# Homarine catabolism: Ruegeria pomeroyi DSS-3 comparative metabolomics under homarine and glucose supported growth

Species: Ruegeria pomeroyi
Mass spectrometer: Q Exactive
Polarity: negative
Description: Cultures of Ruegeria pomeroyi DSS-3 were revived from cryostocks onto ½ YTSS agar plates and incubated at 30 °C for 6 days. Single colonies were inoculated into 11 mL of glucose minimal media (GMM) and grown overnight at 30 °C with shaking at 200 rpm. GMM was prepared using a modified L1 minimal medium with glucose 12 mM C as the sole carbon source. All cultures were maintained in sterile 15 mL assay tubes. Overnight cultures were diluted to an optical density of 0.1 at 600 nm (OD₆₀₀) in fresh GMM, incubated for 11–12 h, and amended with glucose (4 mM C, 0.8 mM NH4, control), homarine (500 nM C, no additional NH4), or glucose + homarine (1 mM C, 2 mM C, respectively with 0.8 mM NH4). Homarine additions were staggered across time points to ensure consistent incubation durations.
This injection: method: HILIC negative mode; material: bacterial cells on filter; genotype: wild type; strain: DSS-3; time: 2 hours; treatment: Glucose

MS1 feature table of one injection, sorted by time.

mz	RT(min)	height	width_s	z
136.051	11.37	2.4e5	20	-
231.098	11.37	1.8e5	9	-
163.061	11.37	1.6e5	16	-
133.051	11.37	1.5e5	17	-
111.055	11.37	1.5e5	8	-
95.024	11.37	1.4e5	6	-
114.018	11.37	1.3e5	11	-
147.029	11.37	1.1e5	27	-
77.968	11.39	2.5e5	149	-
321.011	11.39	1.4e5	11	-
92.049	11.39	1.2e5	22	-
146.137	11.39	1.0e5	7	-
134.864	11.39	9.4e4	19	-
217.082	11.39	9.1e4	13	-
123.901	11.40	1.7e5	29	-
121.051	11.40	1.5e5	23	-
321.087	11.42	1.7e5	22	-
214.080	11.42	1.5e5	12	-
366.990	11.42	1.4e5	10	-
475.966	11.42	1.2e5	12	-
61.004	11.42	1.2e5	4	-
487.346	11.44	1.0e5	9	-
115.039	11.44	6.9e4	28	-
181.013	11.45	1.5e5	12	-
138.019	11.47	1.6e5	49	-
379.978	11.47	1.5e5	17	-
175.046	11.47	1.3e5	10	-
129.018	11.48	3.6e5	13	-
82.029	11.48	3.0e5	19	-
134.035	11.48	2.3e5	13	-
61.036	11.48	1.4e5	20	-
337.051	11.48	1.4e5	23	-
96.959	11.48	1.3e5	29	-
138.066	11.48	1.2e5	5	-
99.019	11.48	1.2e5	14	-
169.030	11.48	1.1e5	12	-
104.059	11.48	1.1e5	16	-
74.023	11.50	1.8e5	28	-
92.024	11.51	2.0e5	11	-
104.034	11.51	1.8e5	14	-
337.063	11.51	1.8e5	25	-
65.997	11.51	1.7e5	14	-
85.028	11.51	1.6e5	27	-
331.055	11.53	2.3e5	16	-
184.001	11.53	1.9e5	22	-
61.014	11.53	1.7e5	28	-
213.073	11.53	1.6e5	7	-
248.973	11.53	1.5e5	13	-
487.363	11.53	1.5e5	22	-
349.019	11.53	1.3e5	8	-
96.984	11.55	3.0e5	157	-
88.003	11.55	2.5e5	31	-
86.023	11.55	2.3e5	22	-
146.502	11.55	1.7e5	17	-
100.039	11.55	1.7e5	13	-
227.279	11.55	1.7e5	24	-
101.060	11.55	1.5e5	30	-
61.115	11.56	2.9e5	23	-
78.966	11.56	2.1e5	146	-
316.084	11.56	2.1e5	19	-
146.077	11.56	2.1e5	15	-
145.590	11.56	1.9e5	9	-
331.046	11.56	1.6e5	15	-
61.017	11.58	3.0e5	13	-
475.966	11.58	1.5e5	6	-
63.999	11.58	1.2e5	6	-
217.083	11.59	3.3e5	10	-
157.122	11.59	1.9e5	20	-
202.003	11.59	1.9e5	18	-
150.066	11.59	1.6e5	9	-
115.075	11.61	1.7e5	193	-
84.008	11.61	1.3e5	14	-
80.916	11.61	6.6e4	13	-
184.007	11.62	1.3e5	22	-
322.008	11.65	9.2e4	6	-
61.026	11.65	7.0e4	19	-
98.023	11.67	2.2e5	32	-
95.975	11.67	1.1e5	22	-
161.045	11.67	1.1e5	24	-
61.020	11.69	7.8e4	9	-
108.995	11.69	6.8e4	31	-
175.062	11.70	6.5e4	21	-
500.203	11.73	3.8e5	16	-
116.927	11.73	1.9e5	13	-
237.124	11.73	1.1e5	42	-
210.931	11.73	8.7e4	34	-
112.998	11.75	1.1e5	42	-
341.993	11.75	6.0e4	5	-
156.951	11.75	5.3e4	10	-
149.046	11.75	5.3e4	8	-
288.909	11.77	5.4e4	29	-
239.140	11.77	4.3e4	5	-
61.998	11.78	1.1e5	85	-
313.931	11.78	9.2e4	9	-
171.138	11.78	5.2e4	34	-
208.934	11.80	2.0e5	34	-
499.199	11.80	6.3e4	13	-
61.026	11.80	5.1e4	22	-
160.061	11.81	7.8e4	11	-
111.019	11.81	5.9e4	12	-
